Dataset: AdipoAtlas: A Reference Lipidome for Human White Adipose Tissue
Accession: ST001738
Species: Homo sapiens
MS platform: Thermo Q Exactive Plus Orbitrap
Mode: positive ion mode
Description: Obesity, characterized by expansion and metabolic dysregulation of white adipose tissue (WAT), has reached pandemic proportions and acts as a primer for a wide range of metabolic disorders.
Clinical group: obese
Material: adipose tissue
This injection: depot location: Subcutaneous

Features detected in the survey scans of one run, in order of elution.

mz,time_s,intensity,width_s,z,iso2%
103.956,552,2.6e6,5,-,-
146.980,553,4.6e6,4,-,-
226.952,554,2.7e6,6,-,-
158.027,555,2.3e7,4,-,-
118.087,555,2.5e6,15,-,-
214.084,555,2.1e6,9,-,-
103.956,555,2.4e6,4,-,-
617.512,557,1.8e7,13,1,9
633.486,557,8.0e6,14,1,8
146.980,558,4.5e6,3,-,-
613.560,558,4.3e6,11,1,-
103.956,558,2.4e6,3,-,-
612.556,559,1.0e7,12,-,-
158.027,560,2.5e7,10,-,-
146.980,560,4.7e6,6,-,-
214.096,560,1.9e6,2,1,-
103.132,561,1.2e7,3,-,-
100.076,562,4.7e6,28,1,-
226.952,564,2.6e6,7,-,-
660.505,564,2.2e6,12,-,-
638.572,566,6.1e6,12,1,12
659.501,566,4.9e6,13,-,-
646.537,566,4.9e6,13,1,-
662.511,566,2.3e6,13,-,-
643.527,566,9.9e6,12,1,-
641.582,566,3.1e6,11,1,-
103.132,567,1.2e7,11,-,-
226.952,567,2.7e6,2,-,-
103.132,568,1.2e7,4,-,-
158.027,569,2.6e7,7,-,-
144.982,570,1.0e7,9,-,-
146.980,570,4.9e6,12,-,-
149.023,571,2.5e6,17,-,-
214.084,571,2.4e6,19,-,-
549.508,572,5.2e6,19,1,-
226.952,572,2.7e6,7,-,-
475.415,572,1.9e6,17,-,-
553.460,573,2.2e6,24,1,9
548.504,574,1.3e7,19,-,-
103.132,574,1.2e7,2,-,-
118.087,574,2.6e6,26,-,-
141.001,575,7.7e6,16,-,-
569.433,576,7.4e6,27,1,6
103.132,577,1.2e7,5,-,-
158.027,579,2.5e7,7,1,4
103.132,579,1.2e7,3,-,-
214.085,579,2.2e6,12,-,-
146.980,579,4.7e6,3,-,-
103.956,579,2.8e6,7,-,-
215.089,579,2.3e6,37,-,-
144.982,580,1.0e7,11,-,-
141.001,583,8.0e6,7,-,-
158.027,583,2.4e7,3,-,-
214.085,585,2.1e6,3,-,-
158.027,586,2.5e7,2,-,-
214.095,586,1.9e6,10,-,-
158.027,588,2.5e7,2,-,-
214.084,590,2.2e6,11,-,-
103.956,591,2.5e6,3,1,-
226.952,593,3.0e6,11,-,-
158.027,594,2.6e7,6,-,-
141.000,594,7.6e6,5,-,-
146.980,594,5.0e6,13,-,-
103.956,594,2.6e6,3,-,-
103.132,595,1.2e7,2,-,-
214.084,596,2.5e6,7,-,-
118.087,597,2.7e6,6,-,-
158.027,598,2.5e7,9,1,-
215.089,598,2.4e6,34,-,-
214.095,598,2.4e6,49,-,-
149.023,598,2.4e6,15,-,-
103.132,599,1.2e7,5,-,-
100.076,599,4.2e6,12,-,-
103.956,600,2.6e6,2,-,-
144.982,601,1.0e7,28,-,-
100.076,602,4.3e6,4,-,-
214.084,602,2.1e6,9,-,-
141.000,603,7.1e6,5,-,-
158.027,605,2.4e7,5,-,-
226.952,606,2.9e6,10,-,-
100.076,607,4.2e6,4,-,-
141.000,608,7.3e6,3,-,-
103.956,610,2.8e6,12,-,-
118.087,610,2.8e6,19,-,-
158.027,611,2.6e7,3,1,4
216.086,611,1.5e7,204,-,-
141.000,611,7.9e6,4,-,-
100.076,613,4.2e6,10,-,-
158.027,614,2.5e7,3,-,-
141.000,614,8.0e6,5,-,-
149.023,614,2.4e6,9,-,-
214.084,615,2.3e6,20,-,-
144.982,616,1.0e7,2,-,-
118.087,616,2.8e6,2,-,-
146.980,617,4.8e6,4,-,-
103.956,617,2.8e6,4,-,-
226.952,619,3.0e6,7,-,-
146.980,621,5.2e6,2,-,-
103.956,622,2.7e6,5,-,-
158.027,622,2.5e7,12,1,5
141.000,622,7.8e6,5,-,-
144.982,625,1.1e7,6,-,-
214.084,625,2.2e6,10,-,-
146.980,626,4.9e6,6,-,-
226.952,627,3.1e6,15,-,-
158.027,629,2.4e7,3,-,-
146.980,629,4.6e6,2,-,-
103.132,630,1.2e7,5,-,-
144.982,630,1.0e7,4,-,-
141.000,631,7.5e6,5,-,-
103.956,631,2.6e6,9,-,-
215.089,632,2.3e6,11,-,-
141.001,636,7.3e6,3,-,-
158.027,637,2.3e7,2,-,-
226.952,637,3.0e6,8,-,-
215.089,637,2.1e6,17,-,-
214.084,638,2.0e6,12,-,-
214.085,640,2.2e6,10,-,-
141.000,640,7.4e6,3,-,-
146.980,642,4.4e6,17,-,-
103.956,642,2.3e6,3,-,-
141.000,643,7.2e6,3,-,-
214.095,643,1.9e6,11,1,-
473.321,643,6.1e6,14,1,46
118.087,644,2.8e6,10,-,-
103.132,646,1.2e7,4,-,-
149.023,646,2.4e6,25,-,-
158.027,648,2.5e7,8,-,-
141.000,648,7.7e6,9,-,-
214.084,649,2.2e6,7,-,-
103.132,650,1.2e7,4,-,-
144.982,650,9.5e6,7,-,-
103.956,650,2.5e6,5,-,-
226.952,651,3.1e6,12,-,-
158.027,652,2.4e7,4,-,-
159.011,654,1.9e6,9,-,-
118.087,655,2.7e6,5,-,-
645.543,655,2.3e6,13,1,-
141.000,655,7.3e6,5,-,-
214.084,655,2.3e6,21,-,-
141.000,657,7.1e6,3,-,-
198.185,657,1.7e7,1265,-,-
149.023,657,2.6e6,15,-,-
118.087,657,2.5e6,3,-,-
103.132,662,1.2e7,12,-,-
752.404,662,2.8e6,21,1,15
158.027,663,2.6e7,5,1,5
141.000,663,7.5e6,5,-,-
751.410,663,3.3e6,20,-,-
226.952,663,3.0e6,10,-,-
215.089,663,2.4e6,37,-,-
141.000,665,7.7e6,6,-,-
647.459,665,3.4e7,10,1,10
103.132,665,1.2e7,3,-,-
141.000,666,7.0e6,2,-,-
750.407,667,6.5e6,21,-,-
158.027,667,2.4e7,5,-,-
118.087,667,2.7e6,15,-,-
214.084,669,2.1e6,9,-,-
149.023,670,2.3e6,5,-,-
141.000,672,7.2e6,4,-,-
146.980,674,2.3e6,7,-,-
158.027,678,2.4e7,5,-,-
141.000,678,7.5e6,7,-,-
118.087,678,2.7e6,10,-,-
226.952,679,3.2e6,15,-,-
146.980,681,4.2e6,8,-,-
103.956,682,2.3e6,11,-,-
214.084,683,2.2e6,9,-,-
141.001,684,7.4e6,6,-,-
149.023,685,2.5e6,16,-,-
103.956,685,2.4e6,4,-,-
144.982,685,1.0e7,15,-,-
226.952,685,3.0e6,7,-,-
146.980,686,4.6e6,3,-,-
141.001,689,7.6e6,4,-,-
158.027,690,2.4e7,13,-,-
103.956,690,2.6e6,8,-,-
214.085,690,2.5e6,14,-,-
215.089,690,2.3e6,15,-,-
118.065,693,2.0e6,47,-,-
141.001,694,8.1e6,7,-,-
214.084,695,2.1e6,8,-,-
226.952,696,3.2e6,10,-,-
214.095,696,2.3e6,72,1,7
158.027,696,2.4e7,7,1,5
146.980,696,4.7e6,7,-,-
141.000,697,7.4e6,3,-,-
214.085,699,2.0e6,8,-,-
149.023,700,2.5e6,13,-,-
118.087,701,2.5e6,3,-,-
118.087,703,2.4e6,4,-,-
146.980,704,4.8e6,10,-,-
215.089,704,2.3e6,22,-,-
144.982,705,1.1e7,17,-,-
226.952,705,2.8e6,6,-,-
214.085,705,2.1e6,4,-,-
103.956,706,2.7e6,3,-,-
118.087,706,2.5e6,2,-,-
100.076,707,4.4e6,48,-,-
